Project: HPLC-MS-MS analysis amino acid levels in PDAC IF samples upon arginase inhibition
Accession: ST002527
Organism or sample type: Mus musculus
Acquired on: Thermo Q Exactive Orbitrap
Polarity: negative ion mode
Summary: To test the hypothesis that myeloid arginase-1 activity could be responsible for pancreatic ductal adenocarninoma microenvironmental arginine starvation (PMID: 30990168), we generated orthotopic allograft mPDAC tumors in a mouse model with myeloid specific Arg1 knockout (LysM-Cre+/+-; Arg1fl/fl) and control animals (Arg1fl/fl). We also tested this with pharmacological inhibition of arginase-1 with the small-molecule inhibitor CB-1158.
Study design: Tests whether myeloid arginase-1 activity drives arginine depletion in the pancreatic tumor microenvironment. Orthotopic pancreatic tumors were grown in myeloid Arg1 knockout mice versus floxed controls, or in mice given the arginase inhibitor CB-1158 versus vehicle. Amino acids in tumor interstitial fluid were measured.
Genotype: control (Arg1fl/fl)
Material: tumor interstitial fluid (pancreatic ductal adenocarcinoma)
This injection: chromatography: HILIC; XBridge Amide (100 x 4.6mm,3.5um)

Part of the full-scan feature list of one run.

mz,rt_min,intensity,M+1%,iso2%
326.9893,9.27,4.1e4,-,-
212.0333,9.27,3.7e4,-,-
136.9418,9.27,3.4e4,-,-
242.9500,9.27,3.3e4,-,-
312.9325,9.27,3.1e4,-,-
123.0564,9.27,1.9e4,-,-
240.9521,9.30,2.3e5,-,-
328.9006,9.30,1.5e5,-,-
436.9067,9.30,1.3e5,-,-
156.9761,9.30,1.1e5,-,-
172.9858,9.30,8.9e4,-,-
128.9596,9.30,8.2e4,-,-
428.8752,9.30,7.0e4,-,-
438.9050,9.30,4.9e4,-,-
232.9207,9.30,3.8e4,-,-
267.9628,9.30,3.4e4,-,-
258.9636,9.30,3.4e4,-,-
201.0169,9.30,2.7e4,-,-
149.0609,9.30,2.2e4,-,-
480.9330,9.30,2.1e4,-,-
156.9383,9.32,3.9e5,-,-
156.7831,9.32,1.7e5,-,-
426.8778,9.32,8.3e4,-,-
338.9295,9.34,3.2e5,-,-
157.1975,9.34,2.3e5,-,-
310.9345,9.34,1.6e5,-,-
408.9116,9.34,1.4e5,-,-
97.9769,9.34,1.1e5,-,-
340.9275,9.34,8.6e4,-,-
156.0773,9.34,8.5e4,-,-
356.9415,9.34,8.5e4,-,-
230.9233,9.34,8.0e4,-,-
454.9184,9.34,7.8e4,-,-
284.9785,9.34,7.1e4,-,-
157.9126,9.34,7.1e4,-,-
159.9651,9.34,5.1e4,-,-
452.9020,9.34,4.4e4,-,-
133.9497,9.34,2.7e4,-,-
333.0593,9.37,1.7e5,-,-
156.7858,9.37,1.4e5,-,-
186.0173,9.37,1.4e5,-,-
410.9039,9.37,9.4e4,-,-
228.0642,9.37,8.6e4,-,-
330.8980,9.37,8.3e4,-,-
139.9759,9.37,4.9e4,-,-
89.0313,9.37,4.7e4,-,-
307.1147,9.37,4.1e4,-,-
275.0881,9.37,4.1e4,-,-
101.0243,9.39,6.0e5,-,-
322.9555,9.39,4.6e5,8,-
420.9328,9.39,2.2e5,-,-
294.9605,9.39,2.1e5,-,-
392.9376,9.39,1.7e5,-,-
366.9819,9.39,8.0e4,-,-
82.0033,9.39,8.0e4,-,-
422.9308,9.39,6.8e4,-,-
438.9448,9.39,6.0e4,-,-
314.9240,9.39,5.9e4,-,-
112.9224,9.39,4.2e4,-,-
224.9781,9.42,3.6e5,-,-
474.9407,9.42,7.8e4,-,-
448.9850,9.42,5.3e4,-,-
60.0199,9.42,4.4e4,-,-
376.9637,9.44,1.7e5,-,-
312.9262,9.44,1.5e5,-,-
236.0655,9.44,7.1e4,-,-
140.6679,9.46,4.1e5,-,-
284.2675,9.46,2.4e5,-,-
278.9863,9.46,2.2e5,-,-
82.0033,9.46,1.9e5,-,-
225.0614,9.46,1.2e5,-,-
394.9306,9.46,1.0e5,-,-
92.9280,9.46,1.0e5,-,-
245.0765,9.46,9.0e4,-,-
215.0326,9.46,7.1e4,-,-
406.9565,9.46,6.7e4,-,-
476.9333,9.46,5.7e4,-,-
404.9584,9.49,3.0e5,-,-
486.9614,9.49,2.4e5,-,-
89.0277,9.49,2.4e5,-,-
360.9898,9.49,2.4e5,-,-
296.9525,9.49,2.1e5,-,-
458.9665,9.49,1.2e5,-,-
269.0043,9.49,1.1e5,-,-
156.9124,9.49,9.3e4,-,-
253.2173,9.49,8.1e4,-,-
298.9498,9.49,7.3e4,-,-
94.9250,9.49,5.3e4,-,-
442.9928,9.51,2.0e5,-,-
141.7989,9.51,1.9e5,-,-
351.0079,9.51,1.4e5,-,-
102.9567,9.51,1.2e5,-,-
222.9308,9.51,1.2e5,-,-
380.9532,9.51,9.1e4,-,-
308.9793,9.51,8.7e4,-,-
80.2512,9.51,4.5e4,-,-
140.9958,9.53,5.9e5,-,-
140.8428,9.53,4.7e5,-,-
141.3675,9.53,3.9e5,-,-
170.0436,9.53,3.3e5,-,-
157.0114,9.53,2.1e5,-,-
155.0324,9.53,1.3e5,-,-
140.2373,9.53,7.9e4,-,-
141.0353,9.56,6.4e5,-,-
470.9878,9.56,3.9e5,20,-
378.9560,9.56,2.1e5,-,-
198.0749,9.56,1.9e5,-,-
141.0458,9.56,1.7e5,-,-
140.9805,9.58,1.9e5,-,-
129.0197,9.58,8.8e4,-,-
387.2331,9.58,6.6e4,-,-
304.8765,9.60,1.2e5,-,-
460.9592,9.60,1.0e5,-,-
276.9916,9.60,7.1e4,-,-
141.0275,9.63,4.9e5,-,-
156.0279,9.63,1.8e5,-,-
112.9857,9.63,1.7e5,-,-
140.2416,9.63,1.7e5,-,-
76.2576,9.63,1.6e5,-,-
433.0110,9.63,1.0e5,-,-
117.9758,9.63,8.5e4,-,-
128.0046,9.65,5.8e5,-,-
335.0339,9.65,3.7e5,-,-
364.9789,9.65,1.4e5,-,-
253.0305,9.67,5.8e5,-,-
362.9818,9.67,4.6e5,-,-
127.9964,9.67,3.3e5,-,-
444.9849,9.67,3.1e5,-,-
99.0062,9.67,2.9e5,-,-
172.0311,9.67,2.7e5,-,-
417.0371,9.67,2.5e5,-,-
212.0902,9.67,1.6e5,-,-
308.0309,9.67,1.1e5,-,-
96.7584,9.67,9.7e4,-,-
89.0479,9.67,9.4e4,-,-
127.0401,9.67,9.1e4,-,-
219.1076,9.67,8.4e4,-,-
196.0590,9.67,8.1e4,-,-
386.8241,9.67,7.2e4,-,-
82.0034,9.70,3.9e5,-,-
127.0063,9.70,1.4e5,-,-
386.8189,9.70,8.1e4,-,-
142.0655,9.70,7.9e4,-,-
94.9250,9.70,4.7e4,-,-
387.0000,9.72,2.7e5,-,-
387.0471,9.72,1.9e5,-,-
97.0264,9.72,1.1e5,-,-
140.9608,9.74,5.1e5,-,-
141.3660,9.74,3.9e5,-,-
140.2391,9.74,2.9e5,-,-
141.0710,9.74,2.9e5,-,-
223.0019,9.74,1.0e5,-,-
280.9785,9.77,5.9e5,-,-
140.9993,9.77,5.5e5,-,-
223.0291,9.77,3.9e5,-,-
305.0375,9.77,3.7e5,-,-
198.9754,9.77,3.4e5,-,-
223.3692,9.77,1.4e5,-,-
456.0172,9.77,1.4e5,-,-
222.6694,9.77,1.2e5,-,-
305.5818,9.77,1.1e5,-,-
88.9363,9.77,5.3e4,-,-
141.0292,9.79,5.7e5,-,-
282.9756,9.79,1.9e5,-,-
223.0053,9.79,1.8e5,-,-
304.9945,9.79,1.1e5,-,-
117.2596,9.79,4.6e4,-,-
446.9822,9.81,1.0e5,-,-
97.0265,9.81,1.0e5,-,-
223.1083,9.84,1.5e5,-,-
305.1650,9.84,1.2e5,-,-
121.0139,9.84,7.4e4,-,-
337.2361,9.84,5.4e4,-,-
305.0046,9.86,4.5e5,-,-
305.0088,9.86,2.3e5,-,-
200.9727,9.86,1.4e5,-,-
223.0580,9.86,9.9e4,-,-
305.0837,9.86,9.1e4,-,-
144.0245,9.88,2.5e5,-,-
140.6692,9.88,2.4e5,-,-
428.0219,9.88,5.2e4,-,-
222.9285,9.91,1.5e5,-,-
141.0484,9.91,1.4e5,-,-
140.0104,9.91,1.2e5,-,-
358.9950,9.91,8.7e4,-,-
254.0340,9.91,4.8e4,-,-
141.8002,9.95,4.5e5,-,-
140.2398,9.95,4.4e5,-,-
305.1704,9.95,8.1e4,-,-
129.0390,9.95,4.7e4,-,-
143.0232,9.98,2.3e5,-,-
223.1106,9.98,1.3e5,-,-
281.9820,9.98,6.4e4,-,-
247.0309,10.00,4.2e4,-,-
386.8228,10.00,3.8e4,-,-
82.0033,10.02,3.2e5,-,-
141.8017,10.02,2.8e5,-,-
389.2911,10.02,2.4e5,25,-
129.0057,10.02,9.8e4,-,-
185.0430,10.02,7.2e4,-,-
